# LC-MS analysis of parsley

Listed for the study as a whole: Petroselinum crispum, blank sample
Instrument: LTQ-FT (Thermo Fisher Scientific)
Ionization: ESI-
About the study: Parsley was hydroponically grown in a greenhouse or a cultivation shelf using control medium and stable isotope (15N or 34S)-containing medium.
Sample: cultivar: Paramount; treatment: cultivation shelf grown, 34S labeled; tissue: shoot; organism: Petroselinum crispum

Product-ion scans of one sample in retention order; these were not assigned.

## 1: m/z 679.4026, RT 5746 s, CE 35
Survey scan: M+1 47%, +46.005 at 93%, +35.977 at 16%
211.1911(82)
212.2663(152)
250.2492(84)
252.9887(61)
257.2946(48)
272.2078(72)
278.2724(673)
339.3747(74)
381.1940(92)
391.8220(69)
396.2885(68)
401.4348(249)
402.2456(126)
416.4247(130)
419.2448(114)
429.3544(84)
430.5073(138)
447.8641(173)
506.4229(56)
513.4497(155)
514.2619(305)
563.9191(137)
576.5135(268)
579.3887(45)
593.2894(51)
613.4905(52)
616.1767(387)
627.2651(45)
631.8054(141)
633.7862(140)
634.4427(349)
635.3031(153)
636.3450(999)
661.7047(55)
662.4536(716)
665.2433(67)

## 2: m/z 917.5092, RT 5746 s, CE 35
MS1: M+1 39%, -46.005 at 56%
327.3466(102)
389.3254(120)
611.5615(72)
622.1989(141)
657.6024(85)
697.4680(539)
706.8309(382)
734.8071(128)
748.1462(72)
753.6111(277)
771.4976(230)
774.4217(404)
817.7173(54)
833.9406(151)
872.9320(999)
875.2667(190)
881.5791(228)
885.5810(161)
899.5446(655)
900.2035(124)

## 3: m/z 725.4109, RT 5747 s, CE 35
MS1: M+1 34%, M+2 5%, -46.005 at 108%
279.3212(41)
386.4412(64)
402.1907(31)
403.2071(64)
417.3886(47)
433.0763(57)
438.2937(61)
464.0657(102)
466.4333(62)
501.3925(46)
507.4900(125)
568.6414(52)
577.3474(87)
625.5764(67)
636.4576(31)
658.2553(43)
679.2493(263)
680.2532(999)
682.3499(68)
683.3568(69)
690.5906(54)
694.1185(35)
707.3331(80)
708.1691(114)
709.3240(178)
711.5943(79)

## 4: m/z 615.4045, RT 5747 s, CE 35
187.1094(44)
245.2405(39)
299.0929(53)
377.0888(66)
383.1608(40)
389.4698(106)
403.4786(32)
407.3735(54)
433.3751(97)
435.3175(43)
447.2332(34)
455.2333(35)
457.2051(98)
461.3271(39)
469.4956(33)
471.0251(108)
501.6920(31)
503.6640(33)
511.5414(63)
512.9749(151)
531.2350(37)
535.3770(45)
539.4548(262)
541.6008(47)
543.6386(108)
545.4598(33)
555.1151(79)
557.4526(383)
561.4653(141)
571.2454(51)
579.5419(355)
597.5767(999)

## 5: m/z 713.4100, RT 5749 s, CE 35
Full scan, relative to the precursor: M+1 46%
235.2153(62)
277.2035(425)
312.1804(71)
325.2085(34)
341.2112(37)
384.2275(112)
389.1520(191)
457.5560(53)
459.3843(67)
460.4200(40)
464.9725(58)
513.0995(77)
540.4758(34)
547.5290(46)
599.5399(44)
612.0083(32)
653.8173(50)
666.7302(333)
667.3569(999)
669.0475(48)
677.5469(52)
693.8011(65)
695.1393(32)
695.7773(42)

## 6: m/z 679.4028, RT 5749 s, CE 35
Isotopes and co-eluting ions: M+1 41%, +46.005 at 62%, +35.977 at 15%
210.9820(263)
235.0991(61)
249.2097(54)
252.9901(74)
271.9734(43)
277.2816(999)
278.1709(248)
294.2495(61)
401.1515(231)
408.3842(91)
409.1960(48)
415.6652(62)
419.3415(171)
430.3909(66)
444.3938(70)
451.2728(65)
452.2270(44)
477.3822(66)
482.1365(64)
499.4067(77)
513.2072(279)
514.1768(240)
556.8782(61)
558.0913(90)
579.7800(81)
596.2989(155)
598.2091(114)
605.3636(132)
616.4230(105)
623.7280(54)
634.0906(147)
634.9875(56)
636.2390(816)
647.3665(57)
652.3633(49)
662.3873(314)

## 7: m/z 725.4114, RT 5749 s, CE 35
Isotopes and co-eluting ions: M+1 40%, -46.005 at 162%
238.0360(50)
267.9691(80)
277.2742(109)
295.3052(38)
358.3229(47)
403.4230(141)
428.9299(56)
448.4183(51)
450.4371(41)
457.0820(77)
462.3812(252)
464.2635(101)
491.8475(73)
496.5890(138)
520.4459(140)
570.4434(78)
574.8453(39)
579.8002(56)
581.4952(49)
625.4767(36)
629.9533(45)
634.4795(123)
636.4905(80)
679.2138(775)
680.2161(999)
682.2784(98)
694.7079(43)
703.0786(63)
708.3337(142)
709.0546(76)
719.3824(147)

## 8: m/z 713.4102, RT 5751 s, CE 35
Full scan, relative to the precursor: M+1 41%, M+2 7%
277.2427(401)
280.2662(40)
281.2599(52)
353.2205(32)
444.3342(43)
446.4645(34)
459.4455(173)
460.3570(74)
512.8619(190)
557.3719(65)
599.5256(30)
624.6901(54)
633.5004(56)
638.9190(42)
653.7040(36)
667.2071(999)
669.4200(193)
695.0878(80)

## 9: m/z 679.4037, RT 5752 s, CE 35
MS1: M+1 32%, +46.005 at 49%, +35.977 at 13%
211.1539(139)
249.2461(188)
252.9807(110)
254.1011(42)
277.2713(999)
282.2021(68)
349.1361(42)
401.1123(117)
402.2745(143)
419.0580(140)
420.0418(64)
430.4685(76)
443.3797(56)
447.2950(148)
448.2119(76)
513.1281(410)
514.2717(52)
558.4728(47)
561.8319(51)
596.3577(81)
606.1287(56)
612.3371(34)
615.1382(39)
616.3045(172)
619.5972(35)
622.8146(33)
634.6194(96)
635.7619(102)
636.4485(328)
644.4724(32)
662.1958(73)
663.3768(39)

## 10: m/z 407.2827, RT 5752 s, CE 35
343.3082(60)
389.3592(999)

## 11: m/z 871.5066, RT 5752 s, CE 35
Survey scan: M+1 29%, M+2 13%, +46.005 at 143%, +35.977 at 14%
253.2859(71)
279.2585(452)
286.9837(209)
318.8040(57)
357.3594(76)
361.4113(71)
376.2927(120)
379.2646(456)
397.2437(673)
415.2081(130)
473.4860(137)
475.5429(34)
572.3374(50)
577.8992(48)
591.1346(382)
591.7760(59)
609.2763(555)
659.2853(342)
677.2331(999)
702.4301(43)
704.0350(78)
715.3965(105)
737.2971(59)
741.3813(71)
754.9401(48)
765.1782(36)
787.5218(34)
809.4581(36)
825.6064(490)
827.3021(251)
835.3215(71)
853.0959(288)
853.6994(218)

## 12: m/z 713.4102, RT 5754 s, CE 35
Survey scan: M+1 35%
235.1154(33)
269.3116(55)
277.3474(428)
282.8567(86)
326.1683(59)
343.2050(50)
388.3488(32)
389.3772(140)
407.0797(59)
447.2852(32)
453.1070(48)
459.0992(189)
459.7579(62)
513.0219(202)
611.4349(37)
629.2978(33)
660.0163(94)
667.0924(999)
667.8978(57)
669.1956(49)
673.1371(42)
680.8104(43)
695.0325(279)
697.7252(70)
698.5252(122)

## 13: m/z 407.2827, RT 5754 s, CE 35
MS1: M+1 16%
343.3838(55)
389.3537(999)

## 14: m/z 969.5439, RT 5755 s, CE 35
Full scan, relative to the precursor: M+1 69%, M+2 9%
277.3326(222)
463.4382(399)
522.3590(413)
603.6216(177)
625.7160(265)
717.0584(156)
732.4722(593)
736.6120(368)
769.5762(399)
771.0901(269)
804.6758(999)
817.7089(177)
822.9272(201)
841.7192(913)
861.4943(513)
897.4153(424)
923.9494(223)
927.7279(331)
938.5977(421)
951.9998(429)
955.4107(244)

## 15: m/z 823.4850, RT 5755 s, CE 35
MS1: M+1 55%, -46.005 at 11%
249.2070(31)
319.1144(66)
434.4489(47)
473.1835(40)
554.7206(64)
561.3393(45)
582.2316(54)
717.8532(37)
727.1801(41)
736.7110(35)
755.6463(38)
763.4050(999)
766.0933(33)
777.2070(87)
778.8432(143)
786.5217(57)
787.7408(94)
804.8569(122)
806.0111(159)
806.7903(45)

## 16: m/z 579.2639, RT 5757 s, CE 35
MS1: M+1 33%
166.9452(75)
209.0808(97)
226.9958(999)
228.0249(74)
301.1637(649)
302.2173(100)
319.0861(55)
341.3698(31)
419.2166(35)
476.2280(33)
493.2411(80)
515.3908(33)
523.2100(44)
534.5340(80)
535.5416(72)
536.3986(78)
537.1160(53)
543.2610(31)
561.3087(128)
564.4299(33)

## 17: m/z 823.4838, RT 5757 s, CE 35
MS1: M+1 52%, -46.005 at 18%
592.1488(86)
657.2181(38)
677.7735(51)
684.5721(40)
737.7874(36)
761.7221(50)
763.5099(999)
777.4565(68)
786.5599(66)
788.3703(69)
792.1927(44)
793.5755(46)
805.0939(185)
805.9882(60)

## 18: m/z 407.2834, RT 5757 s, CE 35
343.3737(62)
389.3434(999)

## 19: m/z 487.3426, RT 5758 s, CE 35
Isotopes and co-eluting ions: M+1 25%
409.4534(48)
425.4704(999)
443.4609(170)

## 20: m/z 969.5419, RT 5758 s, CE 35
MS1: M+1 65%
311.2570(61)
359.3523(274)
378.4508(71)
485.5726(84)
608.5710(130)
732.4781(138)
796.7314(193)
800.9769(201)
845.3541(75)
893.7658(116)
923.6242(89)
925.5959(161)
951.6385(999)
960.1130(53)

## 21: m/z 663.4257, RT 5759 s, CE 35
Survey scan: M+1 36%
279.3463(33)
483.4199(91)
541.4630(259)
559.2937(57)
599.1069(99)
616.7758(47)
617.4711(999)
645.4228(33)

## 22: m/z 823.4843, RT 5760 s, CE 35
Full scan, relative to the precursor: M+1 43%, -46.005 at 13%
269.1215(96)
365.2358(59)
444.7779(32)
518.3521(47)
531.7903(98)
572.5095(96)
583.3958(34)
621.0814(34)
621.7503(63)
763.5175(999)
777.0328(87)
779.4367(152)
786.5678(95)
787.6275(59)
789.1152(47)
791.5143(118)
795.4803(37)
804.7819(147)
805.7618(299)
806.9274(92)

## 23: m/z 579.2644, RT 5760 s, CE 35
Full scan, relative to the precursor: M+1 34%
166.9148(51)
208.8888(199)
226.9632(999)
235.1792(53)
283.1987(38)
283.8521(43)
299.1972(58)
301.1313(863)
319.0579(55)
320.0802(45)
389.2313(32)
507.1326(74)
519.7943(72)
532.9403(53)
535.6558(78)
536.3707(71)
538.3911(34)
542.5006(33)
560.3348(89)
561.4456(80)
562.3701(84)
563.4404(91)
564.2297(68)

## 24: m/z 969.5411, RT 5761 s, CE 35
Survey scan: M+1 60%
294.2087(46)
709.3281(75)
713.3857(75)
720.5959(63)
729.6619(55)
751.5505(46)
768.5376(62)
805.3506(379)
818.7529(339)
824.7071(267)
859.3677(75)
883.7504(692)
905.0102(108)
911.0749(178)
922.4187(513)
925.7463(340)
951.3061(999)

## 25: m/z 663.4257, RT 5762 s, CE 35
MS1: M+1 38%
483.4333(70)
523.3542(35)
541.4026(177)
559.2513(102)
579.6135(35)
599.2015(45)
617.4015(999)
645.6940(54)

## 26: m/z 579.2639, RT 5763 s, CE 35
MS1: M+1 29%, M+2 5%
166.8148(105)
185.0787(40)
209.0396(73)
227.0652(999)
277.3146(133)
285.3315(43)
293.0932(62)
296.6903(39)
301.1566(737)
319.3110(44)
405.2598(41)
471.3158(42)
479.4825(32)
510.0892(55)
525.9564(89)
533.0392(97)
534.5905(116)
535.5114(179)
536.1184(32)
537.0305(52)
550.7411(46)
560.8732(232)
561.6561(114)
563.8203(78)
579.2661(93)

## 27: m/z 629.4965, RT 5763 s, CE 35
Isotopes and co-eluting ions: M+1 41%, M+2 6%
227.0878(94)
237.1390(145)
273.0361(85)
279.2310(578)
292.2835(301)
299.2779(753)
314.1728(142)
319.2621(304)
326.2280(246)
347.0578(76)
358.9933(261)
391.4012(114)
403.3691(274)
405.8908(191)
443.1051(161)
445.3032(58)
447.4817(223)
495.3704(80)
529.3986(392)
533.2296(103)
539.6738(336)
545.3322(159)
547.4774(122)
557.5435(93)
566.3710(101)
569.5627(167)
583.8044(188)
585.4111(999)
586.1219(152)
587.3875(216)
593.3802(661)
597.4191(122)
601.6038(61)
608.2525(298)
611.1487(794)
611.8344(663)

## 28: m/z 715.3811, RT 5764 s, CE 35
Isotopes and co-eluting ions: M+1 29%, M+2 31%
227.2249(42)
331.3104(36)
401.3127(142)
415.7549(38)
461.5463(54)
465.2178(47)
513.2009(163)
569.5724(148)
668.5431(289)
669.3938(47)
679.2570(999)
697.0729(57)
697.9543(42)
699.6811(156)

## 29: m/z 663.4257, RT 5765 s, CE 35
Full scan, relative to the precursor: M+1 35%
447.1059(32)
483.5193(33)
541.3143(182)
559.4630(50)
599.2938(129)
617.3686(999)
645.0729(45)

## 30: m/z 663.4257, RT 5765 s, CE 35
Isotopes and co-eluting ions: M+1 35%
484.3851(200)
490.6587(31)
542.3294(171)
580.3915(67)
592.3954(40)
618.3414(999)
620.6824(62)
636.1166(52)
645.7523(53)
646.5141(82)
647.1835(35)
649.2509(50)
654.7689(33)
